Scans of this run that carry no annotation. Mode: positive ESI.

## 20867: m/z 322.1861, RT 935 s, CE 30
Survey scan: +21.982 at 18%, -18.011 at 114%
peaks = {
    58.792: 10000,
    72.209: 9521,
    85.647: 9697,
    318.471: 9126
}

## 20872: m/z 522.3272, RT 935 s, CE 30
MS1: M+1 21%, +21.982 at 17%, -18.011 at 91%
peaks = {
    64.065: 6396,
    88.112: 10000,
    97.863: 5518,
    382.959: 5815,
    400.170: 5986
}

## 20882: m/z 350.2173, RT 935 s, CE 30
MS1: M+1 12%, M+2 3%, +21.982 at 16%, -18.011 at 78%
peaks = {
    50.299: 6201,
    55.477: 5879,
    60.349: 6660,
    74.824: 6172,
    88.445: 7603,
    99.044: 10000,
    105.085: 6313,
    106.768: 7490,
    124.672: 6128,
    154.103: 6582
}

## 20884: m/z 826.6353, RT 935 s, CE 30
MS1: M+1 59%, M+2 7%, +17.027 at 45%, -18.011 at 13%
peaks = {
    184.073: 10000,
    826.638: 5732
}

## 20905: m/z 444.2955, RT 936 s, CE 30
peaks = {
    53.939: 3452,
    88.112: 10000,
    148.045: 3396,
    247.854: 4065
}

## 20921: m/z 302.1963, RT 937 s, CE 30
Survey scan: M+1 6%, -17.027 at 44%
peaks = {
    56.328: 8804,
    78.840: 8020,
    86.426: 7972,
    93.031: 8478,
    100.650: 7933,
    113.766: 10000
}

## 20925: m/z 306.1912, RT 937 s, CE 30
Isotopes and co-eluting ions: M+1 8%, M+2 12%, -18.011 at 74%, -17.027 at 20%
peaks = {
    54.913: 9619,
    113.059: 9238,
    161.817: 9390,
    248.171: 10000
}

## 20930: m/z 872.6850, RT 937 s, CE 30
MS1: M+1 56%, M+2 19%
peaks = {
    138.855: 544,
    178.945: 552,
    184.073: 10000,
    203.952: 621,
    712.473: 635
}

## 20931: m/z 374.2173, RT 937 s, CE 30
peaks = {
    59.060: 4448,
    88.112: 10000,
    97.065: 4229,
    102.127: 5122,
    152.950: 3357
}

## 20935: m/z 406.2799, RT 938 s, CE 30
peaks = {
    58.573: 7080,
    75.707: 7129,
    88.112: 10000,
    291.192: 6768,
    318.567: 6733
}

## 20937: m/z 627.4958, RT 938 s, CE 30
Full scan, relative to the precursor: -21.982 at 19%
peaks = {
    168.008: 1915,
    271.204: 1985,
    365.824: 2323,
    611.112: 2175,
    627.494: 10000
}

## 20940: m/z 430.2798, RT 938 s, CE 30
peaks = {
    88.112: 10000,
    135.967: 2537,
    246.932: 3020
}

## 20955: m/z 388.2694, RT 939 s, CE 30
peaks = {
    74.096: 1808,
    88.112: 10000,
    95.142: 1447,
    258.454: 1431,
    294.594: 1595,
    323.832: 1461
}

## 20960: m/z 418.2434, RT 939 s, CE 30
peaks = {
    59.060: 5464,
    74.096: 4280,
    88.112: 10000,
    102.127: 4089
}

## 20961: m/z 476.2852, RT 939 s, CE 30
peaks = {
    88.112: 10000,
    102.127: 7231,
    261.287: 4182,
    291.160: 4170,
    303.087: 3984
}

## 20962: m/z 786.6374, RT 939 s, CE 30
peaks = {
    184.073: 10000,
    644.569: 320,
    645.574: 1049
}

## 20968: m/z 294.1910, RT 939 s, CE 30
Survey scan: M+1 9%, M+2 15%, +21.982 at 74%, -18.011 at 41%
peaks = {
    57.836: 8828,
    62.421: 8394,
    83.220: 8628,
    170.698: 10000,
    215.063: 8745,
    221.119: 9854,
    249.190: 9126
}

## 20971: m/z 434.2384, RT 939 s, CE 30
peaks = {
    59.060: 3896,
    74.097: 4434,
    82.101: 3010,
    88.112: 10000,
    102.127: 2717,
    278.211: 3271
}

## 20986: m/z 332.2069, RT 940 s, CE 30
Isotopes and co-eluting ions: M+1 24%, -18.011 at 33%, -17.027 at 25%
peaks = {
    51.611: 3826,
    59.814: 3826,
    88.112: 10000
}

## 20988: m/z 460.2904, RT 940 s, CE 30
peaks = {
    54.080: 2861,
    59.060: 3870,
    88.112: 9336,
    102.128: 3635,
    119.085: 10000,
    139.074: 3110,
    159.065: 8833,
    383.316: 5688
}

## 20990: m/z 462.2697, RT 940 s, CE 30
peaks = {
    80.090: 2413,
    88.112: 10000,
    102.128: 4871,
    441.509: 2578
}

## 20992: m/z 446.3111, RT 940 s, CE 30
peaks = {
    88.112: 10000,
    99.897: 1827,
    102.128: 2539,
    169.085: 1970,
    193.206: 1609
}

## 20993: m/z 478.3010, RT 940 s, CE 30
peaks = {
    59.060: 602,
    88.112: 10000,
    115.076: 448,
    233.782: 414
}

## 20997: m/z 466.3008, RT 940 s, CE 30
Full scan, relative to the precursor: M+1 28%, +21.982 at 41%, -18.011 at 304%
peaks = {
    74.096: 9341,
    85.059: 7539,
    88.112: 10000,
    210.193: 7920
}

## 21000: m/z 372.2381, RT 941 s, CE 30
peaks = {
    86.545: 2296,
    88.112: 10000,
    95.918: 2217,
    359.386: 2283
}

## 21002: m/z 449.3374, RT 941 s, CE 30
peaks = {
    59.060: 10000,
    71.920: 1692,
    88.112: 4580,
    284.350: 1765
}

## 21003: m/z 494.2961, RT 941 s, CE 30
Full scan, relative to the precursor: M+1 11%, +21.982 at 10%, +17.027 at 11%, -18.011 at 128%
peaks = {
    53.025: 6865,
    59.060: 10000,
    113.059: 6821,
    129.030: 7441,
    199.241: 7915
}

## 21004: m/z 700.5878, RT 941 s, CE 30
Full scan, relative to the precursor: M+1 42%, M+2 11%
peaks = {
    273.252: 7568,
    346.261: 9434,
    349.886: 7383,
    381.298: 10000
}

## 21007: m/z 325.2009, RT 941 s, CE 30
peaks = {
    53.482: 9111,
    163.658: 7847,
    229.848: 9482,
    286.366: 10000,
    297.664: 8159
}

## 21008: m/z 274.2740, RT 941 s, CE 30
peaks = {
    132.122: 1183,
    203.104: 1311,
    211.133: 1709,
    239.129: 1461,
    274.273: 10000
}

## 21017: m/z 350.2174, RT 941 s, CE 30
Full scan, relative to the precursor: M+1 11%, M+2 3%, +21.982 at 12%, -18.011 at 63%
peaks = {
    63.657: 9341,
    67.091: 8677,
    89.130: 8774,
    97.233: 8682,
    113.265: 10000,
    171.715: 8784,
    242.773: 8965
}

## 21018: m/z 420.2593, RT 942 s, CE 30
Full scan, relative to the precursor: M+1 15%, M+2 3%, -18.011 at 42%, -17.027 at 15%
peaks = {
    60.081: 7827,
    88.112: 7974,
    102.128: 10000,
    109.999: 7183,
    139.164: 7183,
    176.004: 7856,
    189.051: 7344
}

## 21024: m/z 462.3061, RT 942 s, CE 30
peaks = {
    88.112: 10000,
    99.044: 3381,
    102.127: 3506,
    124.530: 2998,
    125.772: 2539,
    181.365: 2384,
    423.580: 2465
}

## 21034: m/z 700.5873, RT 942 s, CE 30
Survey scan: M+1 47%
peaks = {
    117.341: 6519,
    133.086: 10000,
    135.795: 6987,
    140.649: 7651,
    249.211: 6616,
    268.574: 6274,
    539.331: 8154
}

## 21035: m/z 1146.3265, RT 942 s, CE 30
peaks = {
    149.045: 1064,
    281.052: 2045,
    285.009: 3689,
    299.061: 3547,
    341.019: 3071,
    355.070: 10000,
    356.071: 1026,
    359.028: 4226,
    371.101: 967,
    429.087: 2451
}

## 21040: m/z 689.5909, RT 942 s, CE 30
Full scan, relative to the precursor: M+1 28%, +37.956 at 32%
peaks = {
    170.090: 8618,
    248.870: 9062,
    251.832: 8799,
    299.256: 10000,
    633.386: 9009
}

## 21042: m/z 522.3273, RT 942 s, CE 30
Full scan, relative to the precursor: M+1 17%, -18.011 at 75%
peaks = {
    88.112: 10000,
    97.064: 6787,
    123.080: 6079,
    220.849: 5571
}

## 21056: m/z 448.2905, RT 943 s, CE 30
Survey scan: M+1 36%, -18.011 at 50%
peaks = {
    55.387: 1462,
    59.060: 2186,
    88.112: 10000,
    125.484: 1448,
    128.429: 1495,
    211.103: 1439
}

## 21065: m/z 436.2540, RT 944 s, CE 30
peaks = {
    71.085: 1296,
    149.023: 10000,
    167.034: 1742,
    255.166: 654,
    317.230: 754
}

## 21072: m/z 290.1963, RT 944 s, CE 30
peaks = {
    56.770: 2355,
    101.059: 3113,
    105.507: 2435,
    169.086: 10000
}

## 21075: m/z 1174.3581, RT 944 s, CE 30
peaks = {
    150.289: 7744,
    164.383: 8765,
    787.778: 10000,
    804.357: 8911,
    1145.320: 9048
}

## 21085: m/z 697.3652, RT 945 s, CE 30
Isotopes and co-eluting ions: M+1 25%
peaks = {
    92.379: 10000,
    169.681: 9883,
    173.600: 8652,
    234.202: 9141,
    311.295: 9863
}

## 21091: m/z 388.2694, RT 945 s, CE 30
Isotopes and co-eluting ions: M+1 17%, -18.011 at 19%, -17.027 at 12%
peaks = {
    59.060: 3040,
    88.112: 10000,
    118.614: 2177,
    126.179: 2211,
    194.337: 1890,
    324.518: 1936
}

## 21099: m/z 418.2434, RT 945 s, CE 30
peaks = {
    59.060: 10000,
    88.112: 5903,
    102.128: 3931,
    178.212: 3613,
    238.053: 3706
}

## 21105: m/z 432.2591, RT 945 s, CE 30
peaks = {
    59.060: 5830,
    88.112: 10000,
    119.086: 5244,
    137.096: 4683,
    156.003: 4380,
    159.065: 4756,
    238.124: 3833,
    399.041: 4053
}

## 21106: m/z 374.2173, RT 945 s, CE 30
peaks = {
    57.017: 6875,
    88.112: 10000,
    162.984: 5640,
    165.089: 5938,
    169.086: 6865
}

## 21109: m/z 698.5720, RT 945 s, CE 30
peaks = {
    164.026: 8418,
    174.043: 9683,
    192.185: 8613,
    397.123: 10000
}

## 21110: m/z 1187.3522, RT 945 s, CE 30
peaks = {
    164.816: 9321,
    179.011: 9487,
    236.951: 9912,
    418.772: 10000
}

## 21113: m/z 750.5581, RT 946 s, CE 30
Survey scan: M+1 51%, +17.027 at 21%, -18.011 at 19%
peaks = {
    88.112: 10000,
    173.054: 349,
    184.074: 450,
    215.263: 380,
    339.989: 435,
    609.554: 514
}

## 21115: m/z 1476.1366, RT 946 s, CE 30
peaks = {
    589.556: 9155,
    590.559: 1058,
    605.550: 10000,
    606.554: 1061
}

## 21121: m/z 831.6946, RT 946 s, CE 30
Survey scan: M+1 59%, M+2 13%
peaks = {
    102.128: 10000,
    184.073: 1382,
    589.558: 4434,
    803.368: 1216
}

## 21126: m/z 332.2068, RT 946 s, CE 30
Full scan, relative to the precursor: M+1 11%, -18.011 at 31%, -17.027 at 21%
peaks = {
    124.734: 7432,
    129.211: 8423,
    188.169: 6958,
    236.332: 10000
}

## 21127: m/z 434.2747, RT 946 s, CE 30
peaks = {
    52.011: 5806,
    55.849: 5347,
    88.112: 10000,
    171.029: 5547
}

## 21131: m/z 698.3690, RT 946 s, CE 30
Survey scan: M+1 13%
peaks = {
    97.913: 7822,
    225.265: 8140,
    477.437: 9106,
    647.026: 10000
}

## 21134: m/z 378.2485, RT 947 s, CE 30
peaks = {
    99.044: 10000
}

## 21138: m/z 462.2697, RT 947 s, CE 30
peaks = {
    74.999: 7563,
    83.997: 8188,
    88.112: 10000,
    110.103: 6787
}

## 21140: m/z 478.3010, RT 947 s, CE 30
peaks = {
    88.112: 10000,
    123.830: 1019,
    124.908: 926,
    174.214: 1237,
    215.064: 1083,
    292.713: 952
}

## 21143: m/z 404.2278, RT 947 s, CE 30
peaks = {
    79.997: 8164,
    88.112: 10000,
    92.151: 7471,
    97.610: 6558,
    186.041: 7720
}

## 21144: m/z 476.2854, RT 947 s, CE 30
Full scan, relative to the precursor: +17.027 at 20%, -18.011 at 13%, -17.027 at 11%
peaks = {
    52.382: 8799,
    62.534: 8438,
    401.799: 9023,
    428.906: 10000
}

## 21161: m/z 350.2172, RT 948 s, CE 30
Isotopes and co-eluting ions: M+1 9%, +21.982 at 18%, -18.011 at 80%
peaks = {
    64.569: 9229,
    95.304: 7783,
    95.602: 10000,
    256.216: 8491,
    321.257: 8457,
    334.151: 8193
}

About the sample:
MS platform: Thermo Orbitrap ID-X Tribrid
Study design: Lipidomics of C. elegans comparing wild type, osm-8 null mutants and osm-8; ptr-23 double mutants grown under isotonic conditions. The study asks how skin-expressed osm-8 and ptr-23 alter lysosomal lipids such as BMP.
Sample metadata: run type: pooled QC; method: positive mode lipidomics, C18; material: Worms; chromatography: Reversed phase; Thermo Accucore Vanquish C18+ UHPLC (100 x 2.1mm, 1.5um)
Title: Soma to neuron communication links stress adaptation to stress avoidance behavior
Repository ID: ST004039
